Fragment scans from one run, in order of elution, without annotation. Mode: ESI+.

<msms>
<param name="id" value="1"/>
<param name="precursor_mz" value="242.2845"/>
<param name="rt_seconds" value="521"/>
<ions>
<peak mz="149.0957" y="11"/>
<peak mz="227.1942" y="9"/>
<peak mz="242.2805" y="100"/>
</ions>
</msms>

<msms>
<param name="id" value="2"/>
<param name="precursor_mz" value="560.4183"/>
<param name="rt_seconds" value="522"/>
<ions>
<peak mz="115.0750" y="11"/>
<peak mz="115.1114" y="58"/>
<peak mz="117.0909" y="100"/>
<peak mz="173.1536" y="67"/>
<peak mz="174.1575" y="7"/>
<peak mz="175.1332" y="75"/>
<peak mz="233.1753" y="46"/>
<peak mz="234.1775" y="7"/>
<peak mz="291.2168" y="21"/>
<peak mz="349.2571" y="8"/>
</ions>
</msms>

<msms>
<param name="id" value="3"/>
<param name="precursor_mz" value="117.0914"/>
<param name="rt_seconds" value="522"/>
<ions>
<peak mz="98.9494" y="100"/>
<peak mz="117.0891" y="69"/>
</ions>
</msms>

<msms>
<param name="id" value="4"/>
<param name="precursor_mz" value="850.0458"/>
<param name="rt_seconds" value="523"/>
<ions>
<peak mz="245.9381" y="8"/>
<peak mz="299.9279" y="6"/>
<peak mz="543.9575" y="9"/>
<peak mz="563.9838" y="7"/>
<peak mz="583.9905" y="6"/>
<peak mz="808.0015" y="100"/>
<peak mz="809.0024" y="16"/>
<peak mz="809.9946" y="7"/>
<peak mz="847.6170" y="6"/>
<peak mz="850.0492" y="61"/>
</ions>
</msms>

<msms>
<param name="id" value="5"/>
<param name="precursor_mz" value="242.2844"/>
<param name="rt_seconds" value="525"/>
<ions>
<peak mz="133.8996" y="4"/>
<peak mz="202.0766" y="11"/>
<peak mz="242.2862" y="100"/>
</ions>
</msms>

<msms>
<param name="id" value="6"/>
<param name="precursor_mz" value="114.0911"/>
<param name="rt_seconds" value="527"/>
<ions>
<peak mz="114.0907" y="100"/>
<peak mz="114.5229" y="10"/>
</ions>
</msms>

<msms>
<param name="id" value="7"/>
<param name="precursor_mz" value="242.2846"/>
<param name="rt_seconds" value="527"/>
<ions>
<peak mz="148.0120" y="5"/>
<peak mz="218.8657" y="6"/>
<peak mz="235.8755" y="6"/>
<peak mz="236.8854" y="7"/>
<peak mz="242.2865" y="100"/>
</ions>
</msms>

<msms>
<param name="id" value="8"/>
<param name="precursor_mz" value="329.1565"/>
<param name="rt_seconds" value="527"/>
<ions>
<peak mz="113.0964" y="29"/>
<peak mz="129.0560" y="16"/>
<peak mz="155.0781" y="16"/>
<peak mz="179.1460" y="13"/>
<peak mz="190.0107" y="25"/>
<peak mz="251.1121" y="25"/>
<peak mz="256.1230" y="17"/>
<peak mz="282.8971" y="27"/>
<peak mz="310.1530" y="13"/>
<peak mz="329.1576" y="100"/>
</ions>
</msms>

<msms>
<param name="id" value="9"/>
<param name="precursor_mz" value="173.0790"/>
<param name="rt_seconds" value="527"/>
<ions>
<peak mz="128.1080" y="4"/>
<peak mz="143.9071" y="20"/>
<peak mz="149.9402" y="13"/>
<peak mz="173.0777" y="100"/>
</ions>
</msms>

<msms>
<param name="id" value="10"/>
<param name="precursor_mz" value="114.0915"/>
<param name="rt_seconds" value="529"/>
<ions>
<peak mz="113.9660" y="23"/>
<peak mz="114.0913" y="100"/>
<peak mz="114.3700" y="5"/>
</ions>
</msms>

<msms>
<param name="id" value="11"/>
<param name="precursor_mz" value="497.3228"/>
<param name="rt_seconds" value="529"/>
<ions>
<peak mz="96.0839" y="4"/>
<peak mz="97.0681" y="3"/>
<peak mz="223.0891" y="3"/>
<peak mz="236.1292" y="4"/>
<peak mz="244.1187" y="4"/>
<peak mz="291.2221" y="5"/>
<peak mz="341.2721" y="4"/>
<peak mz="453.4474" y="4"/>
<peak mz="495.4559" y="4"/>
<peak mz="497.3205" y="100"/>
</ions>
</msms>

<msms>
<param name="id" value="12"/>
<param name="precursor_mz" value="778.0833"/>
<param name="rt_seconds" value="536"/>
<ions>
<peak mz="101.0584" y="7"/>
<peak mz="101.0964" y="8"/>
<peak mz="199.1987" y="7"/>
<peak mz="233.1883" y="8"/>
<peak mz="357.0794" y="7"/>
<peak mz="357.9549" y="10"/>
<peak mz="693.9886" y="100"/>
<peak mz="694.9895" y="10"/>
<peak mz="736.0314" y="23"/>
<peak mz="778.0805" y="38"/>
</ions>
</msms>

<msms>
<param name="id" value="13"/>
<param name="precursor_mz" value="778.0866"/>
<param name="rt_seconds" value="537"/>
<ions>
<peak mz="117.0940" y="13"/>
<peak mz="429.9470" y="15"/>
<peak mz="561.9590" y="12"/>
<peak mz="693.9902" y="100"/>
<peak mz="694.9868" y="15"/>
<peak mz="736.0314" y="23"/>
<peak mz="737.0358" y="8"/>
<peak mz="776.0394" y="7"/>
<peak mz="776.5762" y="7"/>
<peak mz="778.0821" y="32"/>
</ions>
</msms>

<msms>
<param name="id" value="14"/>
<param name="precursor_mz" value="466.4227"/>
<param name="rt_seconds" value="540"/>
<ions>
<peak mz="171.1402" y="5"/>
<peak mz="199.1898" y="4"/>
<peak mz="212.1977" y="10"/>
<peak mz="219.1446" y="5"/>
<peak mz="226.2182" y="100"/>
<peak mz="227.2167" y="4"/>
<peak mz="240.2373" y="7"/>
<peak mz="244.2262" y="39"/>
<peak mz="265.2181" y="4"/>
<peak mz="466.4170" y="10"/>
</ions>
</msms>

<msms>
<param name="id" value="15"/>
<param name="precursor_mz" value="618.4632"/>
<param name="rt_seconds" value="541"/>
<ions>
<peak mz="101.0952" y="11"/>
<peak mz="115.0744" y="16"/>
<peak mz="115.1114" y="88"/>
<peak mz="117.0906" y="100"/>
<peak mz="173.1532" y="98"/>
<peak mz="175.1325" y="82"/>
<peak mz="231.1968" y="19"/>
<peak mz="233.1751" y="57"/>
<peak mz="291.2153" y="21"/>
<peak mz="349.2592" y="15"/>
</ions>
</msms>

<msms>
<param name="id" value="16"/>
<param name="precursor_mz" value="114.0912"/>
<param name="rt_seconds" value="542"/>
<ions>
<peak mz="113.0668" y="12"/>
<peak mz="114.0273" y="29"/>
<peak mz="114.0652" y="13"/>
<peak mz="114.0914" y="100"/>
</ions>
</msms>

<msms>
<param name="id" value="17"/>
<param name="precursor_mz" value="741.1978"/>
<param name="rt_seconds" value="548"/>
<ions>
<peak mz="157.1187" y="39"/>
<peak mz="175.1340" y="46"/>
<peak mz="284.0241" y="39"/>
<peak mz="299.0611" y="100"/>
<peak mz="356.0653" y="45"/>
<peak mz="359.0334" y="41"/>
<peak mz="429.0847" y="49"/>
<peak mz="503.1170" y="88"/>
<peak mz="504.0979" y="51"/>
<peak mz="739.6283" y="49"/>
</ions>
</msms>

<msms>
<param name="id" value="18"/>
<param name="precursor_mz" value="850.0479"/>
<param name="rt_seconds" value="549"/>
<ions>
<peak mz="319.9358" y="3"/>
<peak mz="359.9430" y="4"/>
<peak mz="675.9760" y="7"/>
<peak mz="807.9985" y="100"/>
<peak mz="808.9971" y="15"/>
<peak mz="850.0462" y="47"/>
</ions>
</msms>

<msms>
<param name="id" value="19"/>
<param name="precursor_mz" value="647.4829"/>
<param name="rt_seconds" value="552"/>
<ions>
<peak mz="115.0744" y="14"/>
<peak mz="115.1116" y="66"/>
<peak mz="117.0909" y="91"/>
<peak mz="173.1535" y="100"/>
<peak mz="174.1583" y="12"/>
<peak mz="175.1330" y="83"/>
<peak mz="176.1367" y="11"/>
<peak mz="231.1946" y="20"/>
<peak mz="233.1748" y="56"/>
<peak mz="291.2177" y="23"/>
</ions>
</msms>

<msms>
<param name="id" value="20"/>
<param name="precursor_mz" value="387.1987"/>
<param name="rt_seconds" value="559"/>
<ions>
<peak mz="99.0435" y="15"/>
<peak mz="133.1038" y="19"/>
<peak mz="226.0395" y="19"/>
<peak mz="233.1881" y="23"/>
<peak mz="255.1160" y="19"/>
<peak mz="255.1645" y="16"/>
<peak mz="257.1302" y="22"/>
<peak mz="295.1826" y="11"/>
<peak mz="329.2648" y="13"/>
<peak mz="387.1990" y="100"/>
</ions>
</msms>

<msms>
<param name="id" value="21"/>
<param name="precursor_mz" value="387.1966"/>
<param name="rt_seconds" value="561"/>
<ions>
<peak mz="131.0689" y="100"/>
<peak mz="156.0285" y="25"/>
<peak mz="263.0913" y="62"/>
<peak mz="285.1497" y="56"/>
<peak mz="287.1437" y="48"/>
<peak mz="291.1785" y="67"/>
<peak mz="328.9975" y="45"/>
<peak mz="383.6908" y="36"/>
<peak mz="385.2121" y="93"/>
<peak mz="385.2646" y="64"/>
</ions>
</msms>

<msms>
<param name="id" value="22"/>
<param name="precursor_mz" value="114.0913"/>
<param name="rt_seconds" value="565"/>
<ions>
<peak mz="95.0603" y="12"/>
<peak mz="114.0916" y="100"/>
</ions>
</msms>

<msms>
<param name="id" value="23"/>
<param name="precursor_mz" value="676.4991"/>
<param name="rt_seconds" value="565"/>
<ions>
<peak mz="115.0749" y="13"/>
<peak mz="115.1119" y="52"/>
<peak mz="117.0906" y="80"/>
<peak mz="173.1532" y="100"/>
<peak mz="174.1571" y="10"/>
<peak mz="175.1328" y="66"/>
<peak mz="231.1943" y="18"/>
<peak mz="233.1738" y="47"/>
<peak mz="291.2160" y="21"/>
<peak mz="349.2584" y="9"/>
</ions>
</msms>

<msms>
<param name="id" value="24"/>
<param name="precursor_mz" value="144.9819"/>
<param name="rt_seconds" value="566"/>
<ions>
<peak mz="103.9561" y="8"/>
<peak mz="121.9659" y="75"/>
<peak mz="131.9628" y="15"/>
<peak mz="144.9812" y="100"/>
</ions>
</msms>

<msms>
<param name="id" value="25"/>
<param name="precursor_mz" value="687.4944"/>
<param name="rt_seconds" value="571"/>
<ions>
<peak mz="81.0313" y="12"/>
<peak mz="115.1117" y="67"/>
<peak mz="117.0913" y="36"/>
<peak mz="173.1539" y="100"/>
<peak mz="175.1324" y="17"/>
<peak mz="214.1574" y="16"/>
<peak mz="231.1949" y="24"/>
<peak mz="233.1725" y="22"/>
<peak mz="291.2132" y="10"/>
<peak mz="371.2374" y="10"/>
</ions>
</msms>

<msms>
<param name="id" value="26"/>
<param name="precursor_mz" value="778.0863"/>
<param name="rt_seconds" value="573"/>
<ions>
<peak mz="233.1793" y="10"/>
<peak mz="297.9360" y="13"/>
<peak mz="317.9387" y="9"/>
<peak mz="389.9412" y="9"/>
<peak mz="541.9753" y="14"/>
<peak mz="561.9612" y="13"/>
<peak mz="693.9862" y="100"/>
<peak mz="694.9948" y="24"/>
<peak mz="736.0327" y="35"/>
<peak mz="778.0807" y="34"/>
</ions>
</msms>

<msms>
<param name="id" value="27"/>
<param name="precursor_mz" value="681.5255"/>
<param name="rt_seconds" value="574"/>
<ions>
<peak mz="99.0816" y="37"/>
<peak mz="115.1104" y="49"/>
<peak mz="233.2246" y="35"/>
<peak mz="311.3045" y="34"/>
<peak mz="337.0814" y="39"/>
<peak mz="597.9470" y="100"/>
<peak mz="607.3923" y="33"/>
<peak mz="678.4531" y="43"/>
<peak mz="679.4653" y="63"/>
<peak mz="679.5204" y="61"/>
</ions>
</msms>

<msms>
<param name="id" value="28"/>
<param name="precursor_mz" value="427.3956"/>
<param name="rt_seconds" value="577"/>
<ions>
<peak mz="93.0725" y="25"/>
<peak mz="99.0780" y="24"/>
<peak mz="153.1275" y="22"/>
<peak mz="187.1482" y="66"/>
<peak mz="229.1982" y="37"/>
<peak mz="247.2062" y="23"/>
<peak mz="327.3185" y="45"/>
<peak mz="409.3813" y="100"/>
<peak mz="425.2873" y="35"/>
<peak mz="427.3982" y="64"/>
</ions>
</msms>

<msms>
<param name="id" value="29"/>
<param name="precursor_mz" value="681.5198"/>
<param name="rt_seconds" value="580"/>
<ions>
<peak mz="198.1485" y="3"/>
<peak mz="243.9404" y="5"/>
<peak mz="269.2352" y="3"/>
<peak mz="283.2597" y="10"/>
<peak mz="346.2482" y="4"/>
<peak mz="597.9459" y="5"/>
<peak mz="625.3920" y="4"/>
<peak mz="679.4628" y="4"/>
<peak mz="679.5480" y="5"/>
<peak mz="681.5270" y="100"/>
</ions>
</msms>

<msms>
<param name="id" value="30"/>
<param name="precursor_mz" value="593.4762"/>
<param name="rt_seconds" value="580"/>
<ions>
<peak mz="123.0375" y="9"/>
<peak mz="153.0917" y="8"/>
<peak mz="170.1878" y="11"/>
<peak mz="213.1871" y="8"/>
<peak mz="294.2959" y="11"/>
<peak mz="339.2846" y="8"/>
<peak mz="355.0617" y="8"/>
<peak mz="519.4800" y="10"/>
<peak mz="570.9523" y="8"/>
<peak mz="593.4706" y="100"/>
</ions>
</msms>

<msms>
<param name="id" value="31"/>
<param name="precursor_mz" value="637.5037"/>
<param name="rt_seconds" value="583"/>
<ions>
<peak mz="117.0841" y="5"/>
<peak mz="177.1336" y="5"/>
<peak mz="185.1280" y="4"/>
<peak mz="275.2215" y="6"/>
<peak mz="351.1456" y="5"/>
<peak mz="421.0687" y="4"/>
<peak mz="465.9789" y="4"/>
<peak mz="599.6038" y="5"/>
<peak mz="619.6497" y="4"/>
<peak mz="637.5053" y="100"/>
</ions>
</msms>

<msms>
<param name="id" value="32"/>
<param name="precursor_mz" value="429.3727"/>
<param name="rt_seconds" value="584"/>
<ions>
<peak mz="124.0863" y="44"/>
<peak mz="165.0883" y="100"/>
<peak mz="173.1375" y="36"/>
<peak mz="177.0908" y="41"/>
<peak mz="179.1063" y="45"/>
<peak mz="205.1247" y="36"/>
<peak mz="402.3484" y="39"/>
<peak mz="411.3607" y="44"/>
<peak mz="413.2671" y="35"/>
<peak mz="427.3019" y="63"/>
</ions>
</msms>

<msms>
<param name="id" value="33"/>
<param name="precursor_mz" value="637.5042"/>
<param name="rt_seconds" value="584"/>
<ions>
<peak mz="118.0862" y="4"/>
<peak mz="169.0850" y="7"/>
<peak mz="234.1840" y="4"/>
<peak mz="255.1287" y="5"/>
<peak mz="309.1962" y="5"/>
<peak mz="431.2139" y="4"/>
<peak mz="519.4732" y="3"/>
<peak mz="635.4246" y="4"/>
<peak mz="635.5038" y="4"/>
<peak mz="637.4980" y="100"/>
</ions>
</msms>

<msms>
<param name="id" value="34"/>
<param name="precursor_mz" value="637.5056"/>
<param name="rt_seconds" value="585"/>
<ions>
<peak mz="117.0917" y="4"/>
<peak mz="175.1194" y="3"/>
<peak mz="224.0763" y="3"/>
<peak mz="243.2019" y="4"/>
<peak mz="245.2362" y="3"/>
<peak mz="254.2490" y="3"/>
<peak mz="355.2178" y="3"/>
<peak mz="398.9978" y="3"/>
<peak mz="554.4547" y="3"/>
<peak mz="637.5031" y="100"/>
</ions>
</msms>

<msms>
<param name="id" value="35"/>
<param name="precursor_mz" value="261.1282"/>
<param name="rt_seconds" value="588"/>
<ions>
<peak mz="202.0557" y="39"/>
<peak mz="243.1324" y="39"/>
<peak mz="259.1488" y="100"/>
</ions>
</msms>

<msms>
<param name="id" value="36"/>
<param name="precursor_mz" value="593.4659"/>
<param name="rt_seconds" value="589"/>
<ions>
<peak mz="100.1176" y="100"/>
<peak mz="107.0881" y="86"/>
<peak mz="213.1079" y="57"/>
<peak mz="227.0623" y="55"/>
<peak mz="293.2397" y="63"/>
<peak mz="310.3163" y="77"/>
<peak mz="312.2596" y="63"/>
<peak mz="339.2964" y="75"/>
<peak mz="340.2863" y="74"/>
<peak mz="355.0750" y="56"/>
</ions>
</msms>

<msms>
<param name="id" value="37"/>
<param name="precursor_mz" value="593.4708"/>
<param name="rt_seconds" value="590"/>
<ions>
<peak mz="87.0424" y="6"/>
<peak mz="99.0853" y="5"/>
<peak mz="139.0604" y="4"/>
<peak mz="265.2211" y="4"/>
<peak mz="310.3039" y="4"/>
<peak mz="327.3370" y="4"/>
<peak mz="379.2723" y="3"/>
<peak mz="591.4840" y="5"/>
<peak mz="591.5919" y="3"/>
<peak mz="593.4714" y="100"/>
</ions>
</msms>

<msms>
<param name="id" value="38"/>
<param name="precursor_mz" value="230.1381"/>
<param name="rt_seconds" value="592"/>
<ions>
<peak mz="125.0982" y="84"/>
<peak mz="171.0994" y="89"/>
<peak mz="187.0437" y="57"/>
<peak mz="200.9658" y="93"/>
<peak mz="228.2316" y="100"/>
</ions>
</msms>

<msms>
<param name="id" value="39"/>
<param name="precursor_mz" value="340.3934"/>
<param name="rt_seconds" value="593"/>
<ions>
<peak mz="197.0809" y="7"/>
<peak mz="211.0706" y="8"/>
<peak mz="238.1297" y="13"/>
<peak mz="246.9266" y="8"/>
<peak mz="295.1936" y="7"/>
<peak mz="314.0642" y="7"/>
<peak mz="321.3286" y="8"/>
<peak mz="338.1124" y="5"/>
<peak mz="338.3419" y="25"/>
<peak mz="340.3925" y="100"/>
</ions>
</msms>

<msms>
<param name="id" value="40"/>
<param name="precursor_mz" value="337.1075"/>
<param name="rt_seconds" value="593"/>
<ions>
<peak mz="99.0816" y="12"/>
<peak mz="173.0016" y="15"/>
<peak mz="184.1985" y="13"/>
<peak mz="263.1710" y="13"/>
<peak mz="279.1548" y="16"/>
<peak mz="298.9075" y="11"/>
<peak mz="321.3136" y="29"/>
<peak mz="335.1616" y="11"/>
<peak mz="335.2598" y="18"/>
<peak mz="337.1064" y="100"/>
</ions>
</msms>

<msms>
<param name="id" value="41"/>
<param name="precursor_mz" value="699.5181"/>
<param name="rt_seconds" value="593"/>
<ions>
<peak mz="117.0912" y="14"/>
<peak mz="131.0649" y="8"/>
<peak mz="175.1381" y="8"/>
<peak mz="223.0845" y="6"/>
<peak mz="279.1195" y="6"/>
<peak mz="349.2387" y="7"/>
<peak mz="381.2405" y="12"/>
<peak mz="385.2271" y="6"/>
<peak mz="563.3745" y="7"/>
<peak mz="699.5136" y="100"/>
</ions>
</msms>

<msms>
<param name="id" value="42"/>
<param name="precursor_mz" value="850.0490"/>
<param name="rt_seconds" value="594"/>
<ions>
<peak mz="320.9201" y="7"/>
<peak mz="342.9503" y="8"/>
<peak mz="383.8539" y="7"/>
<peak mz="412.9416" y="8"/>
<peak mz="473.3352" y="7"/>
<peak mz="808.0069" y="100"/>
<peak mz="809.0052" y="15"/>
<peak mz="809.0302" y="19"/>
<peak mz="810.0167" y="15"/>
<peak mz="850.0565" y="27"/>
</ions>
</msms>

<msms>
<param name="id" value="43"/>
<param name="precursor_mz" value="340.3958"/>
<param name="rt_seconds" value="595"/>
<ions>
<peak mz="175.9832" y="7"/>
<peak mz="201.0237" y="7"/>
<peak mz="219.0342" y="6"/>
<peak mz="234.0952" y="6"/>
<peak mz="237.0310" y="7"/>
<peak mz="247.0491" y="13"/>
<peak mz="280.0681" y="7"/>
<peak mz="282.0573" y="7"/>
<peak mz="317.7678" y="6"/>
<peak mz="340.3931" y="100"/>
</ions>
</msms>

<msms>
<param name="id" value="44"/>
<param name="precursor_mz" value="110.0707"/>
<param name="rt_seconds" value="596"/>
<ions>
<peak mz="98.9496" y="100"/>
<peak mz="100.9490" y="82"/>
</ions>
</msms>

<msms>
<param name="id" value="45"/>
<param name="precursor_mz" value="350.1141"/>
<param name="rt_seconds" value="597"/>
<ions>
<peak mz="205.0253" y="15"/>
<peak mz="268.0606" y="100"/>
<peak mz="269.0652" y="19"/>
<peak mz="308.1437" y="14"/>
<peak mz="309.0867" y="59"/>
<peak mz="310.0827" y="33"/>
<peak mz="311.1388" y="16"/>
<peak mz="320.2283" y="17"/>
<peak mz="322.9114" y="14"/>
<peak mz="348.2979" y="14"/>
</ions>
</msms>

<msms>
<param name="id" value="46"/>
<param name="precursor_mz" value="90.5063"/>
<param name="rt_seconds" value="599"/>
<ions>
<peak mz="78.0210" y="34"/>
<peak mz="87.0042" y="100"/>
<peak mz="88.0030" y="55"/>
</ions>
</msms>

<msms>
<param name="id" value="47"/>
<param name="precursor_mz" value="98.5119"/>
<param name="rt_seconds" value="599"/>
<ions>
<peak mz="87.0036" y="100"/>
<peak mz="88.0049" y="67"/>
<peak mz="90.9470" y="40"/>
<peak mz="92.9482" y="86"/>
<peak mz="93.9554" y="46"/>
</ions>
</msms>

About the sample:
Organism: Homo sapiens
Mass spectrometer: maXis
Preparation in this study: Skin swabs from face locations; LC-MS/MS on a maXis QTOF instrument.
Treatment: Colgate facial cleanser
Material: facial skin swab
Time: day 14, 0 hours after use
Study: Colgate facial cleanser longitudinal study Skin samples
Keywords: Facial cleanser, skin, temporal
Accession: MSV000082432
